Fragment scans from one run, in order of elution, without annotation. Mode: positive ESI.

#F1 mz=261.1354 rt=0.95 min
Vs (> 50 %):
86.0769
S (15–50 %):
84.0248,84.0606,130.0336
M (4–15 %):
87.0801,102.0366,110.0538,129.0863,148.0451
W (≤ 4 %):
91.0354,112.0662,147.0962,235.1084

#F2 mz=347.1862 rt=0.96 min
Vs (> 50 %):
86.0770,136.0459,152.0420
S (15–50 %):
84.0242,84.0614,106.0324,127.0708,129.0863,130.0332,131.1020,187.0962,208.0862,216.0865,217.0730
M (4–15 %):
101.0526,110.0533,135.0153,173.1140

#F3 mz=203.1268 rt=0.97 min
Vs (> 50 %):
86.0769
M (4–15 %):
84.0251,84.0599,88.0192,112.0689,120.0639,130.0824,175.1051
W (≤ 4 %):
110.0519,138.0377

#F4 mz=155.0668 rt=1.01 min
Vs (> 50 %):
82.0448,155.0666
S (15–50 %):
85.0202,99.0734,127.0699
M (4–15 %):
83.0513,98.0415,110.0429
W (≤ 4 %):
80.0303,97.0579,113.0180,116.9616,128.0763,153.0508

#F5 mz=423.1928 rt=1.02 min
Vs (> 50 %):
164.0917,230.1280,339.1479
S (15–50 %):
86.0770,194.1064,196.1207,212.1162,226.0589,340.1500,369.1607,387.1692
M (4–15 %):
136.0615,148.0468,168.0863,216.0763,231.1326,261.1339,274.0842

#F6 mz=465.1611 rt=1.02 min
Vs (> 50 %):
127.0702,175.0767
S (15–50 %):
104.0345,134.0287,217.0710,245.0674
M (4–15 %):
82.0446,84.0242,102.0365,128.0741,171.0628,181.0484,187.0936,189.0739,203.0735,227.0557,233.0836,246.0719

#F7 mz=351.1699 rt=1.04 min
Vs (> 50 %):
86.0767,164.0913,230.1269,267.1241
S (15–50 %):
84.0615,110.0529,129.0864,189.1099,202.0594,212.1163,297.1367,315.1452
M (4–15 %):
84.0240,127.0707,136.0573,144.0502,165.0963,220.0715

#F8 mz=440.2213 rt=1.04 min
Vs (> 50 %):
440.2216
S (15–50 %):
158.0783,255.1362
M (4–15 %):
84.0246,110.0540,115.0695,129.0861,136.0500,140.0662,145.0841,155.0660,159.9920,175.1066,212.1271,256.1408,272.1636,312.1573,423.1923

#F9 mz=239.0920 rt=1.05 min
Vs (> 50 %):
136.0597
S (15–50 %):
84.9397,119.0327,123.0273,165.0410
M (4–15 %):
84.0614,91.0354,95.0305,110.0530,124.0308,137.0647,147.0287,166.0461,182.0672
W (≤ 4 %):
120.0375,129.0864

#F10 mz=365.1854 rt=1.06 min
Vs (> 50 %):
110.0536,166.0465,230.1268,281.1414
S (15–50 %):
86.0766,164.0915,168.0524,178.1184,212.1163,223.1438,234.1124,235.1059,251.1398,329.1602
M (4–15 %):
129.0869,156.0629,196.1196,253.1213

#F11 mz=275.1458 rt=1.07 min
Vs (> 50 %):
129.0861,136.0601,187.0947
S (15–50 %):
84.0616,86.0774,91.0352,119.0322
M (4–15 %):
84.0254,102.0362,110.0535,112.0703,130.0323,137.0633,147.0298,173.1169,200.1246,230.1242,258.1464

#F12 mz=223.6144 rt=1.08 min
Vs (> 50 %):
84.0610,129.0862
M (4–15 %):
82.0452,84.0245,85.0662,86.0770,104.0328,110.0524,111.0743,116.0543,120.0647,125.0552,136.0605,147.0967,169.1227,175.1086,209.1166
W (≤ 4 %):
133.0810

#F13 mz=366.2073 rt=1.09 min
Vs (> 50 %):
110.0535,166.0468
S (15–50 %):
86.0770,223.1453,230.1275,234.1124,235.1098,251.1412,281.1411
M (4–15 %):
136.0584,138.0494,156.0616,164.0927,178.1208,190.1220,196.1214,212.1172,253.1210

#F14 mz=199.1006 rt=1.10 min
Vs (> 50 %):
110.0533
S (15–50 %):
86.0768
M (4–15 %):
83.0400,93.0263,153.0867,156.0632,166.0470,178.1212,181.0944
W (≤ 4 %):
84.0241,111.0592,130.0756

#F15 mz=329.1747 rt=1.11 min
Vs (> 50 %):
127.0702,155.0667
S (15–50 %):
84.0606,86.0789,110.0541,129.0865,156.0674,169.1201
M (4–15 %):
83.0409,84.0241,86.0430,107.0314,113.0531,115.0682,143.0682,171.0654,175.1023,227.1062

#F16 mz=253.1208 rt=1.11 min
Vs (> 50 %):
195.1006
S (15–50 %):
98.0413,110.0536,125.0544,167.1039
M (4–15 %):
83.0414,84.0614,120.0643,136.0603,169.1196,194.1166,196.1041,197.1154
W (≤ 4 %):
93.0246,168.1078,178.1203

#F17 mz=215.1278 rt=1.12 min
Vs (> 50 %):
116.0539
S (15–50 %):
125.0538
M (4–15 %):
83.0421,84.0621,84.9401,110.0530,117.0561,120.0687,127.0688
W (≤ 4 %):
86.0775,88.0189,99.0739,129.0870,155.0656,185.0940

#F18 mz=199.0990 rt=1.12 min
Vs (> 50 %):
110.0536
S (15–50 %):
86.0770,153.0880
M (4–15 %):
83.0403,84.0612,111.0573,125.0538,166.0463,178.1157,181.0902
W (≤ 4 %):
199.0970

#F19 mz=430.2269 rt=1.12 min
Vs (> 50 %):
203.0904
S (15–50 %):
86.0773,129.0857,183.1012,185.0781,211.0948
M (4–15 %):
110.0550,116.0540,127.0707,130.0323,169.1161,204.0985,215.1286,230.1045,235.0797,241.0716,283.0819,317.1409

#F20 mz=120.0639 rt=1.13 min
Vs (> 50 %):
91.0354,103.0361
S (15–50 %):
77.0181,104.0398,120.0634
M (4–15 %):
92.0393,93.0519,95.0294,102.0288,105.0275,118.0487

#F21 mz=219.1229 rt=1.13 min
Vs (> 50 %):
86.0771
S (15–50 %):
132.0862
M (4–15 %):
77.0435,91.0362,110.0547,116.0526,128.0897,129.0873,130.9989,136.0639,152.0985,158.0430,169.0860,173.1159,192.9909
W (≤ 4 %):
127.0740,133.0881,146.0112

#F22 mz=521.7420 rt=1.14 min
Vs (> 50 %):
143.1017,386.1978
S (15–50 %):
86.0774,91.0201,130.0351,145.0826,152.0448,185.0789,209.0759,216.1176,217.1074,242.1060,244.1554,247.0991,338.1256,341.2135,355.6616,437.1976

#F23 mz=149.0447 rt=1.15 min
Vs (> 50 %):
103.0358
S (15–50 %):
77.0182,79.0350,91.0352,95.0312,104.0386
M (4–15 %):
93.0507,105.0260,123.9932
W (≤ 4 %):
94.0544,102.0245,121.0454,122.0441

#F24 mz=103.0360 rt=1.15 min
Vs (> 50 %):
77.0180
S (15–50 %):
78.0224,95.0310,103.0354
M (4–15 %):
75.0015,76.0103,81.0126,84.9387,96.0327

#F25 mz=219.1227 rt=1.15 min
Vs (> 50 %):
86.0773
S (15–50 %):
110.0527,132.0853
M (4–15 %):
84.0262,84.0601,91.0347,119.0336,129.0839,136.0594,173.1156
W (≤ 4 %):
120.0617,128.0967,154.0188,158.0445,167.0815,171.0629,174.1157,210.0695

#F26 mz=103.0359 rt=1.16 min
Vs (> 50 %):
77.0183
S (15–50 %):
95.0300,103.0355
M (4–15 %):
76.0099
W (≤ 4 %):
78.0225

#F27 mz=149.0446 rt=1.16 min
Vs (> 50 %):
103.0356
S (15–50 %):
77.0174,79.0350,91.0356,93.0501,105.0270
M (4–15 %):
80.0365,81.0150,84.0626,95.0290,104.0389
W (≤ 4 %):
84.0248,107.0353

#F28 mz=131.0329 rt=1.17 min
Vs (> 50 %):
103.0359
S (15–50 %):
77.0179,95.0303,105.0269
M (4–15 %):
78.0220,102.0290,104.0379
W (≤ 4 %):
84.9412,86.0752

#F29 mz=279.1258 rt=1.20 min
Vs (> 50 %):
84.0620,86.0411,86.0778,120.0654,143.0661
S (15–50 %):
84.0247,110.0549,115.0684,129.0867,130.0728,136.0572,143.1005,147.0959,166.0451,166.0827,234.0834,242.1066,279.1236

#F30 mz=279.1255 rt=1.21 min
Vs (> 50 %):
86.0393,86.0781,120.0630
S (15–50 %):
84.0258,84.0612,103.0348,110.0523,130.0715,135.0396,136.0576,143.0657,143.1029,146.0428,147.0959,153.0881,158.0150,171.0604,175.1049

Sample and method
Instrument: maXis
Run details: strain: Parabacteroides sp. D13; time: 72 h anaerobic incubation; method: polar C18 reverse phase, positive ESI, maXis Q-ToF; extract: methanol; medium: reinforced clostridial medium with bile salts; run type: medium control
Dataset: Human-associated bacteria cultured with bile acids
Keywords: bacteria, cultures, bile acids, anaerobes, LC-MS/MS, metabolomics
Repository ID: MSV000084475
